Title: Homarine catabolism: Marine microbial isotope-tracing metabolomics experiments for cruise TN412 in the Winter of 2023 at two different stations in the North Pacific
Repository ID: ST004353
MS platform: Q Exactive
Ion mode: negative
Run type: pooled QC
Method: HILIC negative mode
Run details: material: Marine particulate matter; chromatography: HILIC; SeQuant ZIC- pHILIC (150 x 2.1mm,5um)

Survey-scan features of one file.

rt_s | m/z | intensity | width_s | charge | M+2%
437 | 84.019 | 1.5e5 | 16 | - | -
437 | 137.035 | 1.4e5 | 24 | - | -
437 | 117.020 | 1.4e5 | 4 | - | -
437 | 166.062 | 1.2e5 | 11 | - | -
437 | 204.089 | 1.2e5 | 5 | - | -
437 | 158.072 | 1.2e5 | 5 | - | -
437 | 94.004 | 1.2e5 | 7 | - | -
437 | 113.035 | 1.1e5 | 25 | - | -
437 | 139.062 | 1.1e5 | 5 | - | -
437 | 123.067 | 1.1e5 | 11 | - | -
437 | 122.071 | 1.1e5 | 5 | - | -
437 | 139.050 | 9.8e4 | 13 | - | -
437 | 147.030 | 9.4e4 | 6 | - | -
437 | 176.057 | 9.1e4 | 6 | - | -
437 | 229.084 | 8.9e4 | 3 | - | -
437 | 180.077 | 8.6e4 | 6 | - | -
437 | 131.043 | 8.4e4 | 10 | - | -
437 | 201.089 | 8.4e4 | 22 | - | -
437 | 241.085 | 7.9e4 | 11 | - | -
437 | 218.105 | 7.9e4 | 10 | - | -
437 | 141.066 | 7.3e4 | 7 | - | -
437 | 115.050 | 7.3e4 | 24 | - | -
437 | 137.071 | 7.2e4 | 6 | - | -
437 | 151.051 | 7.1e4 | 25 | - | -
437 | 108.032 | 6.9e4 | 8 | - | -
437 | 126.066 | 6.8e4 | 15 | - | -
437 | 153.066 | 6.4e4 | 12 | - | -
437 | 132.039 | 6.2e4 | 6 | - | -
437 | 112.051 | 6.0e4 | 17 | - | -
437 | 219.088 | 5.8e4 | 4 | - | -
437 | 207.088 | 5.8e4 | 6 | - | -
437 | 146.046 | 5.8e4 | 29 | - | -
437 | 185.046 | 5.6e4 | 31 | - | -
437 | 164.057 | 5.3e4 | 10 | - | -
437 | 137.054 | 5.2e4 | 16 | - | -
437 | 176.046 | 5.1e4 | 19 | - | -
437 | 251.105 | 5.0e4 | 27 | - | -
437 | 152.082 | 4.7e4 | 11 | - | -
437 | 165.041 | 4.5e4 | 21 | - | -
437 | 149.035 | 4.3e4 | 13 | - | -
438 | 154.061 | 6.0e4 | 12 | - | -
438 | 189.089 | 5.0e4 | 24 | - | -
438 | 176.094 | 4.7e4 | 21 | - | -
441 | 337.906 | 5.4e4 | 37 | - | -
441 | 73.016 | 4.5e4 | 15 | - | -
442 | 61.027 | 5.6e4 | 10 | - | -
443 | 96.044 | 5.5e4 | 55 | - | -
443 | 134.054 | 4.3e4 | 17 | - | -
444 | 212.132 | 4.2e4 | 98 | - | -
445 | 146.024 | 4.4e4 | 29 | - | -
446 | 212.017 | 4.7e4 | 76 | - | -
447 | 146.046 | 4.6e4 | 4 | - | -
449 | 61.017 | 3.0e5 | 6 | - | -
449 | 131.060 | 5.1e4 | 6 | - | -
449 | 65.997 | 4.5e5 | 23 | - | -
449 | 166.062 | 9.1e4 | 5 | - | -
450 | 76.987 | 1.4e5 | 20 | - | -
450 | 61.005 | 6.0e4 | 14 | - | -
451 | 87.044 | 2.8e5 | 206 | - | -
452 | 61.001 | 1.5e5 | 12 | - | -
452 | 61.027 | 6.4e4 | 25 | - | -
453 | 74.993 | 4.4e5 | 35 | - | -
455 | 140.985 | 6.4e4 | 16 | - | -
455 | 101.023 | 4.4e4 | 13 | - | -
456 | 61.017 | 3.1e5 | 7 | - | -
457 | 61.017 | 1.8e5 | 17 | - | -
461 | 162.067 | 5.0e5 | 6 | - | -
461 | 186.078 | 4.9e5 | 5 | 1 | -
461 | 134.071 | 4.8e5 | 4 | - | -
461 | 108.056 | 4.1e5 | 5 | - | -
461 | 149.046 | 4.1e5 | 5 | - | -
461 | 110.035 | 4.1e5 | 19 | - | -
461 | 173.083 | 4.0e5 | 5 | - | -
461 | 202.073 | 3.9e5 | 4 | - | -
461 | 177.078 | 3.9e5 | 5 | - | -
461 | 160.062 | 3.8e5 | 4 | - | -
461 | 189.078 | 3.8e5 | 5 | - | -
461 | 200.094 | 3.7e5 | 4 | - | -
461 | 146.072 | 3.5e5 | 6 | - | -
461 | 179.057 | 3.5e5 | 3 | - | -
461 | 225.089 | 3.4e5 | 4 | - | -
461 | 144.056 | 3.4e5 | 6 | - | -
461 | 172.062 | 3.3e5 | 5 | - | -
461 | 198.078 | 3.2e5 | 5 | - | -
461 | 93.008 | 3.0e5 | 5 | - | -
461 | 84.019 | 3.0e5 | 4 | - | -
461 | 67.029 | 2.8e5 | 9 | - | -
461 | 94.040 | 2.6e5 | 4 | - | -
461 | 161.046 | 2.6e5 | 5 | - | -
461 | 158.046 | 2.5e5 | 4 | - | -
461 | 94.004 | 2.4e5 | 4 | - | -
461 | 184.062 | 2.4e5 | 5 | - | -
461 | 161.083 | 2.4e5 | 5 | - | -
461 | 174.078 | 2.3e5 | 5 | - | -
461 | 187.062 | 2.3e5 | 5 | - | -
461 | 126.066 | 2.2e5 | 6 | - | -
461 | 69.008 | 2.2e5 | 10 | - | -
461 | 216.089 | 2.2e5 | 5 | - | -
461 | 173.046 | 2.1e5 | 5 | - | -
461 | 104.024 | 2.1e5 | 4 | - | -
461 | 99.019 | 2.1e5 | 12 | - | -
461 | 162.078 | 2.1e5 | 6 | - | -
461 | 190.073 | 2.0e5 | 8 | - | -
461 | 201.078 | 2.0e5 | 4 | - | -
461 | 191.093 | 2.0e5 | 4 | - | -
461 | 178.062 | 1.9e5 | 4 | - | -
461 | 164.046 | 1.9e5 | 4 | - | -
461 | 117.020 | 1.9e5 | 5 | - | -
461 | 151.062 | 1.9e5 | 4 | - | -
461 | 146.035 | 1.8e5 | 6 | - | -
461 | 185.083 | 1.8e5 | 4 | - | -
461 | 140.046 | 1.8e5 | 4 | - | -
461 | 137.035 | 1.8e5 | 6 | - | -
461 | 228.089 | 1.7e5 | 5 | - | -
461 | 188.057 | 1.7e5 | 4 | - | -
461 | 164.082 | 1.6e5 | 7 | - | -
461 | 213.089 | 1.6e5 | 33 | - | -
461 | 139.050 | 1.6e5 | 5 | - | -
461 | 204.089 | 1.6e5 | 4 | - | -
461 | 174.067 | 1.5e5 | 5 | - | -
461 | 152.046 | 1.5e5 | 7 | - | -
461 | 119.060 | 1.4e5 | 4 | - | -
461 | 193.073 | 1.4e5 | 4 | - | -
461 | 158.072 | 1.4e5 | 8 | - | -
461 | 113.035 | 1.4e5 | 5 | - | -
461 | 112.039 | 1.4e5 | 4 | - | -
461 | 178.073 | 1.4e5 | 4 | - | -
461 | 127.050 | 1.3e5 | 5 | - | -
461 | 176.082 | 1.3e5 | 5 | - | -
461 | 149.083 | 1.3e5 | 4 | - | -
461 | 114.019 | 1.3e5 | 11 | - | -
461 | 137.046 | 1.3e5 | 6 | - | -
461 | 138.030 | 1.3e5 | 7 | - | -
461 | 205.073 | 1.3e5 | 5 | - | -
461 | 154.062 | 1.2e5 | 4 | - | -
461 | 203.093 | 1.2e5 | 5 | - | -
461 | 94.029 | 1.2e5 | 17 | - | -
461 | 192.089 | 1.2e5 | 7 | - | -
461 | 150.030 | 1.2e5 | 5 | - | -
461 | 201.089 | 1.2e5 | 5 | - | -
461 | 108.032 | 1.1e5 | 5 | - | -
461 | 239.105 | 1.1e5 | 4 | - | -
461 | 237.089 | 1.1e5 | 5 | - | -
461 | 159.031 | 1.1e5 | 5 | - | -
461 | 255.100 | 1.1e5 | 4 | - | -
461 | 119.048 | 1.1e5 | 5 | - | -
461 | 143.035 | 1.0e5 | 5 | - | -
461 | 147.030 | 1.0e5 | 4 | - | -
461 | 188.094 | 1.0e5 | 15 | - | -
461 | 158.035 | 1.0e5 | 5 | - | -
461 | 180.077 | 1.0e5 | 6 | - | -
461 | 152.082 | 9.8e4 | 3 | - | -
461 | 96.008 | 9.7e4 | 7 | - | -
461 | 123.067 | 9.7e4 | 8 | - | -
461 | 211.074 | 9.6e4 | 10 | - | -
461 | 115.050 | 9.6e4 | 4 | - | -
461 | 126.030 | 9.5e4 | 5 | - | -
461 | 123.019 | 9.4e4 | 8 | - | -
461 | 229.084 | 9.2e4 | 4 | - | -
461 | 151.051 | 9.2e4 | 6 | - | -
461 | 139.062 | 9.1e4 | 5 | - | -
461 | 110.024 | 8.8e4 | 5 | - | -
461 | 123.030 | 8.5e4 | 6 | - | -
461 | 257.116 | 8.5e4 | 7 | - | -
461 | 218.105 | 8.5e4 | 7 | - | -
461 | 99.055 | 8.3e4 | 6 | - | -
461 | 177.041 | 8.2e4 | 6 | - | -
461 | 214.109 | 8.1e4 | 6 | - | -
461 | 227.105 | 8.1e4 | 6 | - | -
461 | 199.062 | 8.0e4 | 7 | - | -
461 | 72.992 | 7.9e4 | 5 | - | -
461 | 153.066 | 7.9e4 | 4 | - | -
461 | 61.036 | 7.8e4 | 28 | - | -
461 | 168.077 | 7.7e4 | 5 | - | -
461 | 176.046 | 7.7e4 | 6 | - | -
461 | 119.035 | 7.6e4 | 9 | - | -
461 | 80.011 | 7.2e4 | 6 | - | -
461 | 87.008 | 7.2e4 | 16 | - | -
461 | 215.094 | 6.7e4 | 10 | - | -
461 | 187.073 | 6.7e4 | 14 | - | -
461 | 206.068 | 6.5e4 | 4 | - | -
461 | 176.094 | 6.5e4 | 6 | - | -
461 | 182.047 | 6.4e4 | 6 | - | -
461 | 240.089 | 5.9e4 | 6 | - | -
461 | 170.072 | 5.6e4 | 19 | - | -
461 | 93.018 | 5.6e4 | 6 | - | -
461 | 215.068 | 5.5e4 | 6 | - | -
461 | 269.116 | 5.2e4 | 5 | - | -
461 | 138.066 | 4.7e5 | 9 | - | -
461 | 65.997 | 4.6e5 | 12 | - | -
461 | 111.055 | 4.3e5 | 31 | - | -
461 | 121.040 | 3.4e5 | 6 | - | -
461 | 97.040 | 3.3e5 | 7 | - | -
461 | 119.024 | 2.5e5 | 5 | - | -
461 | 125.035 | 2.4e5 | 8 | - | -
461 | 98.024 | 2.4e5 | 10 | - | -
461 | 160.051 | 2.4e5 | 5 | - | -
461 | 165.077 | 2.1e5 | 5 | - | -
461 | 111.019 | 2.1e5 | 5 | - | -
461 | 98.035 | 1.9e5 | 6 | - | -
